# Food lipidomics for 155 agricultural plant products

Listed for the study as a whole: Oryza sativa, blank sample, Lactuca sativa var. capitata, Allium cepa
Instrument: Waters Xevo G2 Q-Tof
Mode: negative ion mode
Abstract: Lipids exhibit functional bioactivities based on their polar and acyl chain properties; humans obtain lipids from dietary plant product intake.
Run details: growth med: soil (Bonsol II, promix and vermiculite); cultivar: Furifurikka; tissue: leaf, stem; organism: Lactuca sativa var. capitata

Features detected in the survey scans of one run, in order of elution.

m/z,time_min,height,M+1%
675.3842,2.19,3.9e2,-
602.3444,2.19,2.2e2,-
563.3463,2.20,6.8e2,33
612.3800,2.20,5.2e2,-
162.8364,2.20,4.1e2,-
401.0861,2.20,3.7e2,-
751.4339,2.20,2.7e2,-
669.4418,2.20,2.6e2,-
672.4751,2.20,2.3e2,-
697.4781,2.21,3.0e2,-
123.0597,2.21,2.0e2,-
320.7177,2.21,1.8e2,-
696.4788,2.22,2.2e2,-
600.3418,2.22,4.5e2,-
180.9166,2.22,1.6e2,-
865.4825,2.23,2.0e2,-
671.4671,2.23,6.2e2,-
160.8436,2.24,4.7e2,-
137.0091,2.24,2.1e2,-
180.9207,2.24,2.7e2,-
299.0003,2.24,1.8e2,-
320.7184,2.25,1.8e2,-
141.8714,2.25,2.9e2,-
672.4780,2.25,2.1e2,-
494.2902,2.25,1.6e2,-
741.4330,2.25,2.7e2,-
110.0377,2.25,1.9e2,-
611.3808,2.26,4.8e2,-
197.8103,2.26,4.2e2,-
671.4705,2.26,3.5e2,-
132.8706,2.26,2.8e2,-
696.4643,2.26,2.1e2,-
693.4431,2.27,5.3e2,17
143.8652,2.27,5.1e2,-
160.8452,2.27,4.1e2,-
478.1350,2.27,2.3e2,-
174.9596,2.27,2.3e2,-
445.1530,2.28,1.8e2,-
228.2018,2.29,2.4e2,-
257.8196,2.30,2.1e2,-
142.8828,2.30,1.9e2,-
162.8395,2.31,4.9e2,-
462.0627,2.31,1.6e2,-
137.0074,2.32,3.4e2,-
708.4262,2.32,2.0e2,-
168.8843,2.33,2.2e2,-
805.4179,2.34,6.1e2,-
197.8064,2.34,5.0e2,-
797.4523,2.34,2.5e2,-
629.3752,2.34,2.3e2,-
669.4593,2.34,1.7e2,-
197.8099,2.35,6.3e2,-
1013.5746,2.35,2.0e2,-
144.8844,2.35,1.8e2,-
672.4713,2.36,2.2e2,-
123.0585,2.36,2.0e2,-
164.8341,2.36,1.7e2,-
658.4177,2.37,6.4e2,-
677.4152,2.37,2.3e2,-
688.4109,2.37,1.9e2,-
180.9187,2.37,2.2e2,-
765.4376,2.37,3.7e2,-
695.4681,2.38,6.1e2,-
765.4492,2.38,4.3e2,-
659.4071,2.38,2.7e2,-
142.8854,2.38,2.0e2,-
485.2768,2.38,1.6e2,-
869.4708,2.39,2.5e2,-
210.9459,2.39,2.3e2,-
774.4709,2.39,2.6e2,-
658.4084,2.39,6.8e2,-
141.8701,2.39,2.7e2,-
747.4582,2.40,1.6e2,-
197.8094,2.40,5.5e2,-
691.4387,2.40,2.8e2,-
123.0579,2.40,1.7e2,-
607.4045,2.41,3.6e2,-
774.4162,2.41,3.4e2,-
853.4751,2.41,2.4e2,-
167.8804,2.41,2.0e2,-
160.8393,2.41,6.4e2,-
637.3810,2.41,5.3e2,-
659.4118,2.41,3.5e2,-
160.8438,2.42,4.9e2,-
219.8420,2.42,4.0e2,-
659.4470,2.42,3.2e2,-
696.4622,2.42,3.1e2,-
137.0099,2.42,2.3e2,-
663.4070,2.42,2.0e2,-
799.4871,2.42,3.4e2,-
662.4130,2.42,2.7e2,-
707.4454,2.42,2.1e2,-
783.4699,2.42,5.7e2,-
854.4825,2.42,2.6e2,-
717.4369,2.43,4.1e2,-
784.4559,2.43,2.2e2,-
755.4378,2.43,1.6e2,-
210.9505,2.43,2.0e2,-
746.4574,2.44,1.7e2,-
870.4907,2.44,1.6e2,-
869.4633,2.44,2.5e2,-
195.8131,2.45,5.2e2,-
853.4752,2.45,5.0e2,-
320.7178,2.45,3.8e2,-
624.3901,2.45,3.3e2,-
322.7135,2.45,2.5e2,-
197.8075,2.45,5.2e2,-
693.4575,2.45,3.4e2,-
638.4309,2.45,2.8e2,-
257.8206,2.46,1.6e2,-
717.4268,2.47,5.6e2,-
697.4745,2.47,1.6e2,-
734.3897,2.47,3.1e2,-
696.4708,2.47,2.2e2,-
637.4209,2.48,7.0e2,-
1147.6518,2.48,2.0e2,-
139.0052,2.48,1.7e2,-
669.4605,2.48,3.9e2,-
123.0558,2.48,2.1e2,-
893.5066,2.48,1.8e2,-
197.8115,2.49,3.6e2,-
1148.3324,2.49,1.8e2,-
144.8834,2.49,1.6e2,-
697.4815,2.49,2.3e2,-
110.0364,2.50,3.1e2,-
723.4661,2.50,2.0e2,-
162.8375,2.50,5.6e2,-
189.8528,2.51,1.9e2,-
322.7210,2.51,1.7e2,-
195.8147,2.51,3.7e2,-
768.4370,2.51,1.9e2,-
843.4751,2.51,1.7e2,-
762.2522,2.51,1.6e2,-
758.4498,2.51,1.6e2,-
894.5174,2.51,1.5e2,-
137.0346,2.52,2.0e2,-
851.5219,2.52,6.8e2,45
671.4626,2.52,5.0e2,56
164.8340,2.52,1.6e2,-
852.5022,2.52,2.7e2,-
142.8836,2.52,1.8e2,-
636.3920,2.54,4.7e2,-
197.8071,2.54,4.1e2,-
669.4486,2.54,3.0e2,-
637.3890,2.55,5.5e2,-
722.4599,2.55,2.8e2,-
843.4901,2.55,2.2e2,-
123.0541,2.55,2.1e2,-
189.8586,2.55,1.9e2,-
693.4483,2.55,4.6e2,-
662.4294,2.55,2.3e2,-
636.4073,2.56,4.4e2,-
751.4406,2.56,2.6e2,-
174.9606,2.56,1.7e2,-
903.4814,2.56,1.6e2,-
653.4066,2.56,4.0e2,-
132.8682,2.56,2.2e2,-
697.4683,2.57,1.6e2,-
854.4670,2.57,3.6e2,-
745.4298,2.57,2.2e2,-
867.5114,2.58,4.0e2,-
663.4248,2.58,1.8e2,-
722.4765,2.58,1.7e2,-
756.4597,2.58,3.5e2,77
873.5309,2.58,3.0e2,-
141.8673,2.58,1.7e2,-
671.4731,2.58,5.4e2,-
180.8376,2.58,3.8e2,-
841.4753,2.59,3.5e2,-
637.4235,2.59,2.5e2,-
148.0495,2.59,1.7e2,-
849.4921,2.60,1.6e2,-
187.8639,2.60,3.4e2,-
797.4795,2.60,2.0e2,-
671.4632,2.61,6.9e2,-
872.5337,2.61,5.3e2,-
868.5041,2.61,3.0e2,-
137.0117,2.61,2.4e2,-
322.7126,2.61,2.1e2,-
806.5089,2.61,1.7e2,-
904.4337,2.61,4.2e2,-
786.4902,2.61,3.1e2,-
299.2597,2.62,5.2e2,-
669.4510,2.62,3.4e2,-
257.8244,2.62,2.1e2,-
866.4821,2.62,1.7e2,-
854.4789,2.62,5.4e2,-
143.8666,2.62,1.9e2,-
144.8829,2.63,4.5e2,-
189.8548,2.63,3.8e2,-
199.8051,2.64,3.9e2,-
855.4976,2.64,3.3e2,-
696.4658,2.64,2.1e2,-
693.4564,2.64,3.8e2,-
791.4045,2.64,3.1e2,-
187.8586,2.64,2.5e2,-
851.5091,2.65,5.1e2,-
221.8431,2.65,3.2e2,-
856.4857,2.65,1.7e2,-
853.4859,2.65,5.5e2,-
160.8359,2.65,3.6e2,-
320.7218,2.65,2.4e2,-
842.4876,2.65,1.6e2,-
109.0409,2.66,5.9e2,-
854.4543,2.66,1.9e2,-
851.5195,2.66,5.6e2,-
141.8735,2.66,3.0e2,-
841.4766,2.66,2.8e2,-
195.8111,2.67,6.0e2,-
164.8356,2.67,2.3e2,-
255.8217,2.67,1.9e2,-
760.2576,2.67,3.4e2,-
221.8400,2.67,2.4e2,-
130.0396,2.67,2.0e2,-
672.4711,2.68,3.1e2,-
142.8814,2.68,2.7e2,-
785.4913,2.68,3.5e2,-
160.8415,2.69,3.8e2,-
150.0672,2.69,3.2e2,-
123.0566,2.69,1.6e2,-
951.5681,2.69,5.7e2,-
635.3799,2.69,3.4e2,-
1015.5763,2.69,3.0e2,-
987.5512,2.70,4.6e2,52
969.5535,2.70,2.5e2,-
732.4472,2.70,2.4e2,-
854.5019,2.70,2.4e2,-
1049.5272,2.70,1.8e2,-
1013.5620,2.70,6.0e2,-
1003.5361,2.70,5.8e2,63
995.5624,2.70,3.4e2,36
137.0101,2.70,2.6e2,-
985.5367,2.70,1.9e2,-
1014.5686,2.70,6.4e2,-
762.2394,2.70,3.6e2,-
136.0502,2.71,2.0e2,-
1014.5493,2.71,6.3e2,-
760.2557,2.71,2.3e2,-
1065.5318,2.72,3.1e2,-
322.7183,2.72,2.6e2,-
850.5118,2.72,1.7e2,-
694.4662,2.72,1.6e2,-
731.4473,2.72,5.6e2,-
1049.5516,2.72,2.3e2,-
179.8406,2.72,1.9e2,-
1007.5913,2.72,1.8e2,-
989.5451,2.73,2.4e2,-
999.5950,2.73,2.0e2,-
691.4317,2.73,3.8e2,-
669.4425,2.73,2.8e2,-
693.4530,2.73,4.7e2,-
696.4735,2.74,3.7e2,50
874.5539,2.74,2.4e2,-
162.8407,2.74,4.1e2,-
199.8041,2.75,6.6e2,-
848.5303,2.76,5.4e2,-
219.8455,2.76,4.0e2,-
847.4743,2.76,2.8e2,-
731.4533,2.76,2.4e2,-
160.8442,2.76,4.2e2,-
831.4841,2.76,3.8e2,65
137.0078,2.76,2.8e2,-
758.4751,2.77,2.7e2,-
257.8145,2.77,1.9e2,-
855.5046,2.78,4.0e2,-
557.1128,2.78,1.7e2,-
106.0412,2.78,1.6e2,-
255.2348,2.78,2.9e2,-
645.3994,2.78,1.7e2,-
880.4172,2.79,1.6e2,-
669.4494,2.79,4.9e2,-
773.4703,2.79,3.1e2,-
697.4750,2.79,2.6e2,-
859.5063,2.80,2.3e2,-
874.5365,2.80,1.7e2,-
757.4652,2.80,5.6e2,-
162.8355,2.80,3.2e2,-
672.4793,2.81,2.5e2,-
124.0530,2.81,2.4e2,-
142.8856,2.81,2.3e2,-
195.8100,2.81,6.6e2,-
219.8448,2.82,3.1e2,-
160.8407,2.83,3.5e2,-
694.4694,2.83,1.9e2,-
199.8073,2.83,5.7e2,-
850.5026,2.83,1.9e2,-
855.5142,2.83,3.2e2,-
142.8818,2.83,2.0e2,-
918.5611,2.84,2.2e2,-
219.8418,2.85,4.0e2,-
696.4696,2.85,3.6e2,-
691.4386,2.85,3.5e2,-
551.3561,2.85,3.3e2,-
162.8387,2.85,3.5e2,-
786.4973,2.85,2.0e2,-
944.5743,2.86,4.3e2,-
672.4720,2.86,2.6e2,-
745.4731,2.86,2.3e2,-
775.4715,2.86,3.9e2,-
669.4410,2.86,3.6e2,-
219.8465,2.87,3.9e2,-
697.4771,2.87,2.1e2,-
673.4713,2.87,1.7e2,-
760.2448,2.88,2.6e2,-
988.5434,2.88,1.9e2,-
997.5798,2.89,6.5e2,-
693.4553,2.89,5.7e2,-
255.8198,2.89,3.1e2,-
257.8169,2.89,2.8e2,-
1005.5499,2.89,2.1e2,-
672.4526,2.89,3.3e2,-
761.2479,2.89,2.9e2,-
954.5080,2.90,3.9e2,-
221.8470,2.90,3.5e2,-
669.4498,2.90,3.0e2,-
113.0019,2.90,1.7e2,-
969.5702,2.90,2.2e2,-
938.5121,2.90,1.8e2,-
945.5909,2.90,1.7e2,-
160.8413,2.91,3.3e2,-
760.2542,2.91,2.0e2,-
859.5385,2.91,2.0e2,-
136.0517,2.91,1.9e2,-
180.8441,2.92,6.1e2,-
903.4716,2.92,5.9e2,-
693.4506,2.92,4.4e2,-
144.8809,2.92,2.7e2,-
123.0557,2.92,2.1e2,-
849.5115,2.93,2.4e2,-
850.5489,2.93,4.8e2,-
809.4591,2.93,3.2e2,-
890.5324,2.93,2.0e2,-
775.4895,2.94,6.8e2,-
774.5014,2.94,6.8e2,-
868.5048,2.94,6.3e2,-
758.4630,2.94,1.9e2,-
221.8431,2.94,3.4e2,-
834.5362,2.94,2.8e2,-
342.2672,2.94,2.6e2,-
694.4584,2.94,2.3e2,-
859.5732,2.94,2.0e2,-
999.5746,2.95,3.6e2,-
106.0413,2.95,1.8e2,-
888.4804,2.95,3.9e2,-
904.4872,2.95,3.0e2,-
843.4809,2.96,5.2e2,67
671.4638,2.96,7.0e2,-
843.4981,2.96,5.1e2,48
840.5405,2.96,3.7e2,-
837.5214,2.97,6.2e2,-
865.5081,2.97,2.5e2,-
695.4691,2.97,7.1e2,-
874.5335,2.97,3.2e2,-
838.5466,2.97,2.4e2,-
221.8418,2.97,2.6e2,-
757.4600,2.97,2.3e2,-
160.8453,2.98,4.8e2,-
828.4992,2.98,4.2e2,-
834.5220,2.99,3.5e2,-
605.4089,2.99,5.2e2,36
1026.6387,3.00,2.5e2,-
824.5010,3.00,1.9e2,-
758.4613,3.00,1.6e2,-
830.5375,3.00,2.8e2,-
645.4105,3.00,1.6e2,-
669.4432,3.01,3.1e2,-
160.8423,3.01,2.7e2,-
137.0134,3.01,2.1e2,-
762.2601,3.01,1.8e2,-
829.5406,3.02,3.9e2,-
696.4726,3.02,3.8e2,-
136.0538,3.02,1.9e2,-
162.8397,3.02,3.2e2,-
1025.6384,3.02,2.5e2,-
617.3993,3.02,3.3e2,-
672.4690,3.02,2.6e2,-
931.6137,3.03,2.1e2,-
669.4531,3.04,4.2e2,-
697.4734,3.04,5.3e2,-
825.4761,3.04,4.0e2,-
672.4809,3.04,3.5e2,-
761.4876,3.04,3.0e2,-
998.5674,3.04,3.4e2,-
945.5800,3.04,2.1e2,-
693.4496,3.05,5.6e2,-
829.5092,3.05,2.0e2,-
840.5417,3.05,4.8e2,-
867.6011,3.05,3.0e2,-
948.6218,3.05,2.0e2,-
142.8834,3.06,2.5e2,-
963.5953,3.06,1.6e2,-
106.0459,3.06,1.6e2,-
884.5652,3.06,4.8e2,-
219.8463,3.06,3.5e2,-
913.5999,3.06,3.0e2,-
861.5722,3.06,2.2e2,-
982.5653,3.06,1.6e2,-
645.4011,3.07,4.4e2,-
956.5088,3.07,5.4e2,-
670.4561,3.07,1.9e2,-
